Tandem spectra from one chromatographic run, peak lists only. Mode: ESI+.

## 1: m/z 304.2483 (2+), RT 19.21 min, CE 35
111.1174:100
69.0703:55
199.1699:20
112.8964:6
55.0545:4
580.0751:4
55.5657:3
174.1984:3
331.0814:3
114.8933:3
353.4053:3
240.5790:3
219.2756:3
147.8113:3
51.1041:3
81.3036:3
83.0859:3
54.8548:3
141.1091:3

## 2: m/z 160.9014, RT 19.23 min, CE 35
160.9014:100
108.0736:80
54.6046:80
54.3163:77
67.2677:76
50.8330:66

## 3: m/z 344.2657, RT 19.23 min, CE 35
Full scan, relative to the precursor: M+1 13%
344.2673:100
100.0761:55
112.8960:52
84.0811:52
174.1609:31
341.2307:21
227.1276:19
297.3526:18
71.9454:17
151.8681:17
99.8810:17
82.8784:16

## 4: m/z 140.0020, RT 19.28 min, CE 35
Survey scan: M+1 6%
69.0338:100
98.0859:27
53.5542:27
51.7699:24
133.4498:23
100.6289:23
50.3276:21

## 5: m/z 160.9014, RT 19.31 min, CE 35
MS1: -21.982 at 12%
160.9021:100
117.7368:89
62.5049:74
61.4848:72
60.9399:71
101.2838:69
65.1479:68

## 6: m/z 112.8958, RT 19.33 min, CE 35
112.8961:100
84.0905:60
72.0657:55
63.0449:51

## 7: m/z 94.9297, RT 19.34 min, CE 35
74.5002:100
58.5695:99
69.0118:92
66.4358:90
50.6408:87
71.1609:85
65.2886:84
64.8150:83

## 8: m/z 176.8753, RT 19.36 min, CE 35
176.8759:100
144.8892:21
50.0277:17
64.0142:15

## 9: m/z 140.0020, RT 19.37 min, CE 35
69.0338:100
97.2151:25
121.6942:24
91.7095:24
106.3696:22
62.0061:21
71.6561:19
63.5495:19
55.5623:18
119.7917:18

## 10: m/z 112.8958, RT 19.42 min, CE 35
84.3506:100
107.4727:89
58.4915:87
71.0881:85
66.9168:80

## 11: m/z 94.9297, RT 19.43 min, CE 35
53.3660:100
67.9411:91
57.0940:90
86.4217:89
84.3731:88

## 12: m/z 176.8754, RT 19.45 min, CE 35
176.8759:100
173.5359:46
78.7266:25
118.8178:24
62.5416:24
150.8550:24
53.5002:23
90.5472:22
127.2042:22
158.6096:21
73.6350:20

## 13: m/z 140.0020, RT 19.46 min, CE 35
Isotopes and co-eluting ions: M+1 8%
69.0337:100
72.0363:36

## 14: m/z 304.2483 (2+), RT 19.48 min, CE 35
111.1173:100
69.0703:73
173.5347:15
199.1697:14
112.8960:9
114.8934:9
55.0545:6
531.4547:5
374.1307:5
388.7883:5
165.3362:5
173.8452:5
70.4551:5
85.5509:5
352.0893:5
52.8263:5
191.4978:5
64.9260:5
132.0306:5
121.5437:5
160.6733:5
74.8046:5
120.6428:5
80.9635:4
161.4661:4

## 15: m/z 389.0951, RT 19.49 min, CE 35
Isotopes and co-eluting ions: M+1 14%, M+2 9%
176.8758:100
389.0952:63
67.9309:39
92.0654:35
278.0197:31
126.9204:28
129.1742:28

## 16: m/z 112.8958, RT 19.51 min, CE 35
57.8861:100
68.4513:93
63.0181:92
112.8960:91
53.3701:89
50.3247:89
51.1656:80
53.3842:79

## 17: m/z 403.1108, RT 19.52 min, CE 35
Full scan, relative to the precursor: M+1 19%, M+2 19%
403.1111:100
342.1937:99
353.6555:93
172.9552:86
112.8959:85
106.0383:84
175.9183:78

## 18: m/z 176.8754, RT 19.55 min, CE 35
176.8758:100
111.0794:24
152.9636:23
144.1469:20
75.0835:19
115.9542:18

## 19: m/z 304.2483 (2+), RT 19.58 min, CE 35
111.1174:100
69.0703:76
199.1698:23
112.8961:20
57.0703:7
587.7702:7
557.4209:6
191.0607:6
218.0313:6
192.6548:6
225.9016:6
91.6944:6
65.2210:6
66.8516:6
62.9799:6
273.0236:5
76.9922:5
225.9166:5

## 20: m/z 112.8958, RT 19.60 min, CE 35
112.8961:100
68.9008:73
81.8982:66
96.0135:55

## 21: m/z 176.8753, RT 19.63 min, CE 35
176.8759:100
111.0797:33
101.1047:26
92.9358:24
163.1029:23

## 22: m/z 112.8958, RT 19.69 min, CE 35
112.8958:100
76.0604:85
80.0245:80
66.9024:70

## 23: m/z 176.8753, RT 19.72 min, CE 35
176.8763:100
173.5466:59
173.5311:28
86.8504:25
80.5991:22
89.1770:21
55.5731:21
75.1212:21
97.4108:20
63.1258:20
74.8470:20
94.1289:19
60.9246:19
62.2819:19
53.5361:19
78.2462:18

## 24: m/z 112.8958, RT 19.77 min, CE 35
55.8106:100
79.1894:92
100.4186:90
50.4930:89
52.8191:85
87.9097:80

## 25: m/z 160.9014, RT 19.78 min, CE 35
160.9020:100
66.3754:85
108.0925:84
59.6520:83
73.2534:82
146.8052:82
134.9102:80
77.2288:78
92.1576:72
74.4965:71

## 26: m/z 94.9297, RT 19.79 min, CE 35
71.3715:100
54.3849:96
82.1364:87
59.3864:84
51.7002:74

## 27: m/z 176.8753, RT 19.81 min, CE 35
176.8763:100
133.0453:16
140.8565:16
89.1109:16
120.0977:14

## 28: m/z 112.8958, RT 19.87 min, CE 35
112.8961:100
75.9011:71
58.9319:67

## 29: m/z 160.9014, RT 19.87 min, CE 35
160.9022:100
151.9960:88
115.9162:81
156.9948:69
118.0462:68
154.0336:67
52.9039:65
67.0742:64

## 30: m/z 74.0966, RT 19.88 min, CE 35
74.0969:100
61.6169:17

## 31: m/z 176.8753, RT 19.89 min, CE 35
176.8759:100
93.9042:24
68.0832:24
168.1482:22
151.0957:21
128.8783:21

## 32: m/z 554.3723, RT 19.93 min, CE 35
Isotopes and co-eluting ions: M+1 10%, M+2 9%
554.3741:100
176.8760:82
448.4732:52
280.7012:47
443.1804:46
207.0250:44
231.0121:43
233.2850:43
219.2324:35

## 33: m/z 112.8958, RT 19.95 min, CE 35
112.8963:100
87.0613:89
74.9034:87

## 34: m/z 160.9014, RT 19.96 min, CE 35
160.9019:100
122.5618:78
105.2977:73
80.0751:72
115.5058:72
64.6425:70
91.6343:68
94.1504:68
78.6044:65
88.8551:64
128.6431:64
141.2984:63
91.4421:62

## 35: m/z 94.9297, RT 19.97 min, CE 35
52.9230:100
53.9960:89

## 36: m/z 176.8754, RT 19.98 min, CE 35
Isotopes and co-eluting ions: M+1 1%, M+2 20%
176.8760:100
173.5479:29
72.6758:20
152.7852:19
50.7346:18
70.2828:17
52.3019:16

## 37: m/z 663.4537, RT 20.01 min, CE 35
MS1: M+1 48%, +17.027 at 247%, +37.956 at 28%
495.2677:100
439.2054:60
607.3946:53
327.0797:42
551.3303:41
383.1423:40
663.4575:20
57.0701:12
176.8763:7
273.2941:5
183.9777:4
216.1432:4
101.0592:4
632.3781:4
309.0230:4
344.2719:4
73.0401:3

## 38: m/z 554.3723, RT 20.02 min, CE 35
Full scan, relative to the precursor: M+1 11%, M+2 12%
176.8759:100
554.3747:76
150.9946:45
397.4283:43
489.7134:43
238.8007:39
525.7745:39
181.9539:38
407.1057:35
155.0209:35
51.0281:32

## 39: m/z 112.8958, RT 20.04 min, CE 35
112.8961:100
75.0129:51
56.9063:47

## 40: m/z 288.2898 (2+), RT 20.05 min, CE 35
288.2903:100
112.8962:79
94.9299:46
106.0868:15
96.9282:15
114.8929:13
56.6095:13
138.1824:12
371.4384:12
57.2890:12
177.8350:11
72.4252:11
108.0989:11
74.7927:11
495.3636:11
54.8165:9
78.9708:9
54.9538:9

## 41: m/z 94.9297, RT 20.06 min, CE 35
94.9299:100
53.9977:79
78.9473:75

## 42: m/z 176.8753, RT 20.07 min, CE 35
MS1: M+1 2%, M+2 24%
176.8758:100
119.8393:19
124.8503:17
91.1260:14

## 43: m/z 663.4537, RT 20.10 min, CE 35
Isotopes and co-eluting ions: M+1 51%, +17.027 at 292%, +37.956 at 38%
495.2680:100
607.3932:65
439.2051:64
327.0790:59
551.3303:55
383.1421:51
57.0701:18
663.4576:16
176.8760:12
170.0325:8
60.9699:8
641.1375:7
431.5281:7
379.0184:7
459.2516:7
235.0523:7

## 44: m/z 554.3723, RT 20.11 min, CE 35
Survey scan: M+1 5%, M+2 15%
554.3735:100
176.8756:68
430.7078:65
442.7951:49
94.9541:42
401.0211:42
97.9186:42
283.2657:40
107.8756:37
97.0950:37

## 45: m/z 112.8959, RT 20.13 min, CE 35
112.8961:100
52.6957:46
107.6798:45
107.3960:44
85.2117:43
92.4586:41
54.1735:41
83.4703:41
83.4672:40
77.4130:38

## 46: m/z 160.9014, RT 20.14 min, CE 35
160.9018:100
131.1304:63
117.0590:57
62.0496:54

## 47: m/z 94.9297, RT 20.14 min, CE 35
78.9178:100
87.0068:74
53.9302:72

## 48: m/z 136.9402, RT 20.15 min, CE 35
81.0703:100
102.1761:67
60.6788:59
71.6361:57

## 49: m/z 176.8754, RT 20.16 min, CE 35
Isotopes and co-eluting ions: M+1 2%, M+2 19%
176.8761:100
107.4885:23
111.7103:22
63.5806:20
71.3944:19
88.8272:18
82.8660:18

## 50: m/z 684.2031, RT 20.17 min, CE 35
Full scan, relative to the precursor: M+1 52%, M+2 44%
359.0298:100
429.0905:95
73.0471:80
176.8759:66
355.0713:56
225.0435:48
91.0577:44
285.0100:35
149.9778:35
149.9845:34
264.9692:32
149.9641:29
149.9710:29
317.2382:29
150.0059:27
167.0190:27
239.0964:26
78.0161:25
420.8277:25
70.0402:24
98.0530:24
493.7878:23

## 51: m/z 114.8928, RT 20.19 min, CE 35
79.0545:100
55.0545:59
96.0811:58
69.0702:41

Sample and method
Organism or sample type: Vibrio cholerae
Mass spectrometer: Thermo Fusion Orbitrap
Strain: N16961 background
Material: bacterial cells
Method: hilic pos
This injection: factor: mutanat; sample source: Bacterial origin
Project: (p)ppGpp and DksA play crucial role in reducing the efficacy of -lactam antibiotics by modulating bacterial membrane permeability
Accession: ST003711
